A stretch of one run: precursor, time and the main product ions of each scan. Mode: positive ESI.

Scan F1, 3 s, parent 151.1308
m/z,Abundance
88.9630,69
92.0548,69
106.0620,91
107.0729,59
111.0088,59
111.9439,83
115.0577,117
117.0804,99
118.0687,70
120.0770,82
132.0023,205
133.0066,48
133.0870,90
133.8434,54
134.0970,387
135.1044,999
135.1326,68
136.1043,83
149.0138,54
151.1318,435

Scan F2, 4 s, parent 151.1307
m/z,Abundance
95.0809,54
109.0880,45
110.0172,56
119.0786,41
120.0807,51
121.0811,47
129.0316,54
132.0044,46
133.9493,50
134.0949,323
135.1043,999
136.1085,56
148.1111,41
149.1183,86
151.1318,245

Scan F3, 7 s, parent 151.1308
m/z,Abundance
120.0806,88
134.0965,302
135.1041,999
136.1078,152
151.1309,132

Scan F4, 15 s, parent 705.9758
m/z,Abundance
158.9627,271
203.0547,210
219.0373,181
220.8998,167
226.9520,999
242.9267,363
322.8771,351
352.9031,170
362.9272,484
411.9257,167
430.9154,602
431.9137,222
436.8581,179
446.8820,199
447.9007,164
488.8735,167
499.9007,164
500.9003,167
566.8899,297
604.7921,170
644.0023,253
645.0112,199

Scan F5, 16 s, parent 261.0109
m/z,Abundance
100.0899,296
142.9530,607
164.9321,984
193.0402,233
201.0322,249
201.1846,128
202.0720,229
203.0511,999
203.1173,121
206.0578,179
221.0597,218
224.8814,105
225.0276,218
227.0773,233
229.0311,163
244.8981,218
259.1264,202

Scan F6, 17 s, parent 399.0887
m/z,Abundance
180.9028,296
182.8972,122
203.0472,103
204.0856,122
206.8888,107
216.0873,93
216.8296,93
216.9224,300
217.0365,110
217.0677,381
218.0709,202
218.8786,102
218.9180,246
219.0247,999
220.0287,217
222.8700,112
225.0272,96
229.0309,121
250.0544,105
304.8247,105
322.9299,100
362.9410,96

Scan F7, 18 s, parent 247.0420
m/z,Abundance
97.0766,99
111.0319,65
114.0765,113
135.0037,938
136.0049,113
143.0879,114
157.0515,94
167.0345,73
179.0785,83
188.0843,63
203.0466,229
204.0574,335
205.0539,68
206.0608,81
207.0591,93
214.0674,89
215.0998,68
222.0701,80
229.0329,300
245.0695,75
245.1137,68
247.0422,999

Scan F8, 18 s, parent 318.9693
m/z,Abundance
96.0807,67
135.0017,65
137.0048,87
137.0675,71
138.0500,71
138.9072,127
139.0554,59
140.0690,999
141.0700,77
142.0528,61
150.9747,89
164.9304,97
169.1038,68
171.0477,59
199.9981,65
200.9026,66
202.9643,58
203.0522,579
206.0379,62
208.9419,57
221.0629,61
261.0518,91

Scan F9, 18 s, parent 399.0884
m/z,Abundance
112.8977,100
127.0432,110
150.9768,205
180.9018,549
185.0723,110
203.0531,421
204.0530,167
216.0266,102
217.0346,197
217.0683,507
218.0755,121
218.8874,98
218.9882,185
219.0249,999
219.9753,117
220.0375,185
221.0058,262
222.0879,129
225.0321,116
231.0564,100
248.0508,104
335.0331,98

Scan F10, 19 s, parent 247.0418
m/z,Abundance
116.0726,58
127.0364,63
135.0036,515
136.0067,86
154.0851,70
157.0415,65
159.0229,52
188.0869,61
189.0379,65
190.0188,80
202.0267,61
202.2559,50
203.0558,133
204.0574,67
205.0524,94
212.0255,67
214.9129,70
229.0311,208
230.0334,92
245.0694,68
245.1113,88
247.0419,999

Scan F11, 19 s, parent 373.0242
m/z,Abundance
135.0025,999
135.0295,62
136.0049,76
139.0388,67
156.9475,109
160.0334,71
161.0294,59
162.9494,72
164.9383,66
190.9919,207
191.9846,74
192.9610,302
194.9592,188
195.0279,79
196.0241,86
196.1077,80
199.0205,65
203.0565,125
207.0503,67
250.0356,75
333.1958,61
371.1844,66

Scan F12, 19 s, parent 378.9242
m/z,Abundance
136.0374,65
164.9295,254
178.9932,40
196.9832,80
198.8624,46
199.0220,175
199.0689,56
200.0516,86
202.0691,99
203.0529,999
204.0577,105
377.0726,44

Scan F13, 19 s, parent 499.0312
m/z,Abundance
124.9366,49
135.0033,41
138.9074,77
142.9487,260
164.9308,44
203.0532,803
229.0317,141
261.0578,999
318.9733,140
320.9663,106
323.0078,107

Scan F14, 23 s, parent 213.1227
m/z,Abundance
97.0390,137
98.9757,123
107.0622,112
116.0698,118
117.0741,114
121.0715,216
123.0415,114
123.0879,120
138.1245,114
151.0122,133
155.0794,116
158.9648,116
164.1478,139
167.0314,118
167.0777,116
178.0301,120
179.0167,137
196.0097,116
197.1118,127
198.0349,118
211.1426,152
213.1211,999

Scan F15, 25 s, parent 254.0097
m/z,Abundance
101.0228,131
115.0368,181
129.0191,181
133.0509,72
135.0026,127
141.0196,94
143.0338,373
145.0461,82
157.0123,148
159.0276,174
159.0651,72
161.0416,296
170.0478,79
171.0286,160
173.0410,78
189.0383,999
190.0429,75
203.0532,273
207.0501,143
215.0201,109
219.0485,233
254.0082,146

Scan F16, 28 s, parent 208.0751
m/z,Abundance
98.0572,641
98.9748,641
100.0239,405
100.9936,452
110.9749,443
123.0194,358
128.1060,443
129.9870,424
131.0351,452
135.0083,452
135.0800,387
147.0351,462
152.0337,669
157.0559,377
158.0226,641
160.0429,368
162.0382,405
165.9067,462
170.9768,405
181.0032,434
188.9607,434
208.0762,999

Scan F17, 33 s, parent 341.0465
m/z,Abundance
136.9321,146
142.0181,137
142.0479,821
143.0493,149
146.0334,137
150.9643,232
155.0835,248
160.0598,227
163.0282,252
175.0158,149
187.1078,227
192.0298,230
197.0419,218
203.0452,151
245.0375,151
247.0729,160
249.0257,169
259.9433,194
270.0083,169
295.0427,376
327.0298,198
341.0434,999

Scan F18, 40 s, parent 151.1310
m/z,Abundance
92.0487,56
93.0558,46
95.0573,54
106.0639,43
110.9733,54
119.0174,56
121.0780,42
123.1099,41
128.0170,56
133.9351,43
134.0961,268
135.0013,41
135.1043,999
136.1079,147
137.1045,53
149.0279,62
151.1298,264

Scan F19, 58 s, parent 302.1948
m/z,Abundance
102.0926,99
103.0945,119
123.1164,131
153.0292,78
155.9754,287
164.9852,86
166.0837,81
168.9868,104
176.1287,85
185.0310,94
202.0460,96
206.9725,94
215.9721,204
219.0428,98
229.0965,80
231.0587,93
232.0490,94
241.0088,113
243.1440,89
245.0127,103
285.2172,86
302.1958,999

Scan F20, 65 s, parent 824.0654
m/z,Abundance
135.0037,110
200.0594,118
203.0516,185
204.0594,114
421.0266,80
421.9132,165
473.4196,110
474.9017,103
526.7993,94
537.9668,137
571.0826,92
595.0226,109
644.0067,999
644.9532,90
645.0131,176
645.9897,112
689.7893,109
694.9474,123
698.8931,82
705.9769,103
714.8566,80
806.1353,94

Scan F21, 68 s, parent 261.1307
m/z,Abundance
100.9537,93
122.0546,100
127.8855,93
136.0719,114
145.0726,95
146.9970,132
159.0226,97
167.0778,114
168.9351,132
170.1167,116
173.0102,102
174.9954,99
175.9967,91
187.0289,116
187.9282,110
198.1303,112
215.0933,122
229.1478,134
236.0039,122
250.0067,102
259.1804,160
261.1292,999

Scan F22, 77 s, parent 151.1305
m/z,Abundance
93.0579,129
97.0273,72
106.0188,148
110.0043,105
119.0175,174
119.0485,123
120.0555,111
120.0888,178
128.0183,105
128.9839,107
129.0223,98
132.0007,94
134.0966,632
134.1611,84
135.1035,999
136.1062,379
136.1369,146
148.1146,113
151.1303,361

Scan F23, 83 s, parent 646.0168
m/z,Abundance
644.0076,999
646.0115,125

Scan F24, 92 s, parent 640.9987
m/z,Abundance
299.1160,317
325.9080,285
337.0971,220
377.8698,220
442.7679,220
504.9229,242
511.4687,301
518.9493,258
521.9868,333
529.9100,274
530.8680,220
534.0320,306
545.0804,322
549.4289,354
553.9210,236
568.0051,247
599.8629,236
603.0354,231
613.9042,263
614.4665,236
625.2880,328
640.9933,999

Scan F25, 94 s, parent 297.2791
m/z,Abundance
101.9479,109
107.0932,79
130.1600,999
131.1629,131
136.0686,79
149.0037,85
152.9727,95
165.1591,83
173.1489,75
192.0152,76
202.0432,100
205.0131,80
211.9438,77
221.0326,77
239.2377,105
241.0384,75
247.2413,158
248.9159,82
254.0000,93
257.2536,146
260.9230,112
279.0631,76

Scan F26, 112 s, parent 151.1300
m/z,Abundance
98.9758,83
100.9596,79
104.0119,94
109.0878,67
110.0189,92
110.9724,83
120.0816,62
128.0160,54
128.9861,75
131.9320,78
132.0030,100
134.0952,420
135.0106,76
135.1036,999
135.8746,40
136.1090,97
136.9741,54
137.0486,67
146.9966,54
149.1033,99
151.1317,165

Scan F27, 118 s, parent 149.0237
m/z,Abundance
100.9916,106
106.0064,67
106.0289,136
120.0796,185
121.0321,120
122.0193,126
128.0204,98
128.9498,85
128.9860,114
129.9643,102
132.0002,116
133.0866,114
134.0971,268
135.1037,999
136.1078,116
142.0228,126
147.0568,150
149.0233,303

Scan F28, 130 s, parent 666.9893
m/z,Abundance
313.1900,133
318.9501,154
340.7681,124
351.1660,101
413.2467,91
413.9914,89
485.8798,78
487.1886,86
531.4363,110
533.5167,80
558.0220,91
563.0637,84
573.3766,110
584.9483,103
602.0237,112
617.8253,70
620.2267,84
620.7622,89
622.0242,999
623.0324,211
624.0217,76
624.0369,103

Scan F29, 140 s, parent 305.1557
m/z,Abundance
107.0828,90
109.1023,102
123.0768,111
125.0742,90
138.1364,100
144.9766,104
145.0174,109
150.9706,125
161.1325,126
180.9845,104
183.1704,125
184.9254,114
200.9724,107
201.9328,107
208.9239,107
254.9236,112
279.1061,121
283.1102,91
287.2271,119
288.2466,126
294.0057,105
305.1561,999

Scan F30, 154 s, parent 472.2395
m/z,Abundance
125.9841,125
143.1208,114
155.0802,106
159.0753,125
189.0868,119
221.0238,103
223.8376,97
253.1380,117
258.8281,150
298.9370,95
302.1331,999
303.1404,255
304.1346,108
340.1588,106
385.2169,110
393.0924,110
394.1783,139
398.9976,112
408.8248,119
411.2387,112
414.9196,161
450.0001,99

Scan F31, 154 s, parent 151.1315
m/z,Abundance
91.0529,88
94.0724,81
106.0598,64
107.0747,65
110.0085,65
119.0740,78
120.0816,77
121.0836,77
122.0173,44
128.0273,78
132.0050,182
132.0738,79
134.0962,303
135.0662,79
135.1037,999
136.1077,144
136.8414,43
137.1069,75
146.9942,54
147.9973,51
149.1277,57
151.1317,268

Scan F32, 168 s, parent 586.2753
m/z,Abundance
145.0175,140
175.1165,163
207.1043,154
240.1026,189
267.9391,137
311.1704,405
327.9916,154
329.1941,196
334.1832,187
376.2042,175
427.4336,137
436.1718,168
442.4664,147
476.0040,147
526.5162,137
558.0150,192
559.0336,142
566.7811,166
567.7774,163
575.7849,201
577.3024,142
586.2768,999

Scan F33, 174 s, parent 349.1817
m/z,Abundance
114.0953,99
129.0155,131
152.1025,113
195.0746,107
203.0516,141
211.1420,103
218.0837,109
237.0353,119
238.0353,123
247.1137,113
253.0177,109
271.0985,151
287.9901,113
303.1011,111
307.1162,137
313.1197,220
318.9538,105
333.2894,103
344.8806,121
347.0720,111
347.1416,123
349.1808,999

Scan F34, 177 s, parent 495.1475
m/z,Abundance
130.9987,130
145.0702,142
147.0545,134
154.9605,98
155.0844,116
208.1193,94
214.8831,94
225.0868,104
249.9027,94
284.0521,114
290.9528,88
292.9148,106
324.2178,120
369.9077,96
376.1886,126
381.3438,108
392.8476,90
392.9067,120
410.9479,90
420.9326,106
467.0926,152
495.1465,999

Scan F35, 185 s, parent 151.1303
m/z,Abundance
95.9403,63
110.0126,47
120.0802,79
130.0528,61
131.0055,60
131.9983,78
132.0781,79
134.0957,395
134.9990,78
135.1043,999
136.1088,126
137.1138,91
143.0017,61
148.1125,120
149.1227,40
151.1308,281

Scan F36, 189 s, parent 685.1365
m/z,Abundance
198.0826,117
248.9849,114
281.0180,110
295.0373,117
325.8468,127
352.0393,104
369.9958,115
412.0946,117
431.9590,112
440.9939,119
459.2077,108
467.9791,135
520.3010,110
521.1522,102
523.0829,114
565.1760,194
586.2295,140
591.5710,121
622.0262,139
641.4905,137
646.8093,154
685.1334,999

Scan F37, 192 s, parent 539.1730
m/z,Abundance
266.1308,77
269.0085,81
271.1180,135
272.2465,79
331.1721,72
361.9776,86
419.2216,195
419.2861,85
420.2277,98
431.0866,76
433.7974,81
439.2291,119
442.2025,85
449.1980,71
454.1466,81
461.2399,92
501.2979,77
507.5042,85
516.5037,71
537.3073,115
537.3990,93
539.1707,999

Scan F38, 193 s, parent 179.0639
m/z,Abundance
108.0075,77
116.9896,77
120.0815,103
128.9521,88
131.0670,86
134.0112,105
135.0139,108
136.0219,263
136.0834,81
138.0172,179
139.9858,84
143.9744,94
149.0110,98
150.9926,91
151.0146,88
159.0125,96
159.9474,103
163.0290,108
164.0395,247
165.0414,77
177.0967,82
179.0638,999

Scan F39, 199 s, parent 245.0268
m/z,Abundance
111.0798,95
128.9838,88
149.1325,99
160.0960,97
161.1452,84
162.0560,111
170.9171,78
176.9934,141
184.1334,109
185.9635,133
188.9171,95
196.9750,111
198.1386,145
202.1083,130
208.7975,154
211.0466,86
216.0868,103
221.9863,72
229.9921,97
243.1225,84
243.2309,103
245.0267,999

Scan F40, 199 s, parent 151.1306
m/z,Abundance
107.0664,123
110.0085,69
110.9771,150
120.0766,125
122.0941,107
128.9815,110
133.0912,130
134.0960,498
135.1041,999
136.1117,92
137.1067,114
151.1302,476

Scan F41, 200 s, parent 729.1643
m/z,Abundance
280.1513,92
317.2145,87
350.9871,98
355.2055,85
372.1120,74
382.9429,76
395.9859,82
412.2239,104
418.1729,74
422.9071,79
430.0048,82
454.9741,76
486.5301,109
507.2733,127
566.0666,105
571.0303,82
609.2165,188
614.3774,82
621.0798,90
624.0443,81
627.2202,95
729.1590,999

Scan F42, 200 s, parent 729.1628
m/z,Abundance
155.0869,220
195.1107,131
276.0458,126
352.9174,133
409.4365,131
427.9396,121
437.9940,119
452.8667,131
474.7585,128
482.0016,133
486.5652,154
522.2957,131
542.1245,174
547.8250,131
551.5158,121
602.8543,149
609.2086,289
610.2280,126
673.5620,142
710.0172,131
721.2720,135
729.1614,999

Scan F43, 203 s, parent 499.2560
m/z,Abundance
111.0735,133
209.0909,115
217.1196,173
219.0546,126
267.1254,100
284.0823,109
297.1228,100
302.1697,101
314.1698,999
315.1723,250
321.1006,115
328.6788,190
342.6758,100
347.1475,117
363.1761,148
391.1987,189
441.3015,148
446.2121,222
474.2076,111
475.2123,205
490.2460,298
490.7578,156

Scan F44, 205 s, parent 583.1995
m/z,Abundance
155.0820,101
171.0774,117
180.9551,86
199.1344,88
226.1181,103
283.1204,98
296.9548,101
307.1097,88
359.9548,93
373.9109,84
385.2402,98
402.0723,86
441.9641,113
463.2475,251
464.2636,119
465.2364,98
472.5150,101
481.2590,122
482.9547,86
518.0156,103
581.1617,95
583.1956,999

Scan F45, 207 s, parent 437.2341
m/z,Abundance
119.0826,112
175.1186,96
182.0786,116
188.9171,102
198.9996,92
225.1615,100
239.0527,108
240.9550,92
250.0412,108
282.0031,96
307.2417,96
331.0188,104
348.9246,124
353.1306,122
357.1924,114
360.0039,108
360.0908,116
375.9262,94
400.8441,102
418.7143,92
422.8375,94
437.2342,999

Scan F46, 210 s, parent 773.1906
m/z,Abundance
188.0973,115
257.2582,105
353.1530,125
359.0417,105
371.9470,127
425.9453,103
503.9662,100
524.5177,127
533.3101,133
569.9465,100
630.3792,103
644.0134,109
645.8835,115
647.7005,140
650.9563,103
653.2298,273
669.3025,109
673.2700,127
689.0524,144
759.1167,103
770.3715,107
773.1909,999

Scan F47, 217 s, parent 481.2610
m/z,Abundance
134.1035,49
142.9662,44
148.0772,39
172.9108,52
175.0976,44
238.8990,56
243.0790,41
251.8731,41
277.1085,45
290.1287,49
295.1469,55
311.0070,38
332.9554,39
364.0293,49
392.7927,39
392.9662,45
396.1168,43
418.6983,44
426.9977,43
436.2135,45
438.4943,49
481.2601,999

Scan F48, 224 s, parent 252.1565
m/z,Abundance
94.0260,93
100.9697,91
133.0476,113
142.0229,110
146.9894,93
167.0109,96
170.0129,84
170.9822,96
181.9981,79
189.0183,76
192.0428,79
198.9940,81
199.9947,126
209.1111,83
211.1276,136
220.1340,94
231.9248,76
236.1109,91
237.1109,123
242.1118,99
247.0825,96
252.1563,999

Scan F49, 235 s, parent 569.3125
m/z,Abundance
132.0807,46
132.9811,43
134.0619,53
136.0069,61
185.9499,46
190.9550,51
225.1227,46
256.9934,52
353.0222,53
373.9955,48
413.2671,46
427.0016,44
444.9816,48
476.9771,48
477.5771,44
506.1489,53
534.9015,49
538.8534,48
541.7401,54
549.3401,46
558.6147,60
569.3119,999

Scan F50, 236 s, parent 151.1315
m/z,Abundance
95.0729,78
105.9737,49
106.0823,47
109.0816,68
110.0147,103
110.9722,79
115.0432,63
119.0153,108
120.0800,257
122.0920,68
128.9883,88
132.0057,131
132.0829,45
134.0958,614
134.1749,69
135.1051,999
135.1680,43
136.1055,368
151.1303,348

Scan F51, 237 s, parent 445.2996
m/z,Abundance
132.1052,153
170.0467,118
175.0792,139
185.1640,599
201.1223,137
213.1557,162
215.1390,185
220.0633,122
233.1505,999
234.1473,214
242.0345,120
253.1191,112
267.9392,112
308.1042,147
314.2036,352
323.1368,114
332.2187,118
386.9964,139
426.0811,124
427.2861,162
428.2850,120
445.3057,373

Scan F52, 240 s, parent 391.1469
m/z,Abundance
184.1011,110
188.9637,117
239.0497,123
252.9861,144
263.1331,129
272.9597,123
288.9875,117
289.1160,171
308.1112,119
327.1416,119
339.9891,111
340.1736,373
340.6813,236
341.1845,140
348.6535,144
350.0037,115
350.9911,119
354.0102,140
375.3440,117
377.1043,115
389.1404,133
391.1491,999

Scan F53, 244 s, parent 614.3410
m/z,Abundance
192.8795,190
217.1443,190
248.9129,162
280.9882,186
296.1633,183
313.1974,165
320.0034,210
354.0514,179
357.1100,186
359.1324,193
378.8881,190
398.1038,196
415.4428,165
470.9808,186
475.9912,210
478.1385,172
504.1810,190
511.2303,176
588.3521,203
612.1995,190
612.3275,186
614.3434,999

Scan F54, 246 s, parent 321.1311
m/z,Abundance
129.0924,102
141.0924,87
154.0280,91
171.0368,154
177.0253,85
188.1001,132
229.0093,144
242.1057,114
260.9359,95
262.9813,102
264.9861,97
276.7541,83
287.1971,99
289.2513,108
300.0460,120
305.1871,126
305.2567,112
311.1227,87
317.1048,83
319.1707,93
319.2205,106
321.1309,999

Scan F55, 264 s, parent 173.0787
m/z,Abundance
106.9902,511
107.9496,522
111.9794,577
132.0036,999
133.0614,788
136.0278,455
139.0010,477
146.9942,699
150.0107,599
152.0608,821
153.0219,511
154.0897,566
171.0811,511
173.0760,644

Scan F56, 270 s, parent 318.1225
m/z,Abundance
138.9987,112
144.0798,237
146.9532,140
152.0731,121
171.0910,250
172.0978,116
182.0823,169
184.9580,123
184.9770,129
188.0210,106
196.1157,116
203.0913,110
245.0315,114
256.0914,112
270.0085,131
271.0953,131
273.1242,182
274.1466,116
298.2767,110
301.0811,133
302.0914,127
318.1243,999

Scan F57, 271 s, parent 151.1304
m/z,Abundance
90.9713,49
118.0620,45
120.0846,46
121.0837,42
132.0944,51
134.0965,383
135.1036,999
135.1333,47
136.1074,106
151.1291,245

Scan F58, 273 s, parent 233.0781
m/z,Abundance
103.0582,75
113.9636,82
115.0535,78
127.0451,78
128.9826,76
142.0135,66
145.9610,59
149.0087,81
164.9879,89
171.1020,81
177.0041,72
178.0144,97
189.0403,74
192.9845,105
193.9728,79
195.1359,68
201.0432,72
215.1246,133
226.9630,72
231.0649,91
231.0982,79
233.0781,999

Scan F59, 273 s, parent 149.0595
m/z,Abundance
101.1117,71
105.0316,135
106.0045,124
108.0779,55
110.9792,60
113.0667,63
120.0798,296
122.0568,57
124.0149,96
132.0036,108
134.0965,424
135.1041,999
136.1073,44
145.0727,58
149.0617,72

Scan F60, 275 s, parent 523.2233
m/z,Abundance
211.1421,88
219.0047,110
235.0999,99
300.8844,119
333.1624,83
341.2425,104
348.1037,90
374.1343,81
452.0966,115
459.2293,128
463.2256,93
471.2025,86
472.2544,999
472.7562,217
472.9047,97
483.7337,81
495.9123,122
520.2287,205
521.1279,83
521.1806,86
521.2358,199
523.2209,554

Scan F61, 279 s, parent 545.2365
m/z,Abundance
186.9256,142
214.0730,128
237.1427,140
265.1093,135
302.9384,149
331.1241,170
336.2610,140
337.2653,239
338.1394,144
338.2638,142
408.9899,144
436.7249,137
459.0069,154
485.3240,151
494.2666,999
494.7693,762
494.8315,137
495.2709,426
502.7515,154
504.6548,156
542.2255,147
545.2383,440

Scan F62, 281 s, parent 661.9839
m/z,Abundance
161.1150,108
301.1296,110
331.2110,125
347.1761,106
356.0051,160
397.0562,110
459.9035,117
519.4710,129
524.5500,119
553.9166,121
558.9585,129
560.7950,137
563.5413,112
602.0157,231
610.8116,123
611.7833,123
613.2833,110
615.5970,121
640.9954,189
641.9902,110
659.7350,121
659.9786,999

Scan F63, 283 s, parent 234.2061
m/z,Abundance
118.0902,45
122.0810,44
142.9400,39
146.0571,58
151.9970,53
158.9448,40
165.9068,47
168.1290,50
172.0038,48
172.9552,37
173.0835,44
184.9743,36
186.1842,364
187.1857,94
191.9781,40
197.0058,60
202.2017,39
209.0306,44
215.0174,51
227.1038,45
232.0957,85
234.2056,999

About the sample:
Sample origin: Streptococcus pneumoniae
Mass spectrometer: maXis
Material: biofilm extract
Dataset: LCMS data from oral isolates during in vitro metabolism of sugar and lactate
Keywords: oral bacteria
Accession: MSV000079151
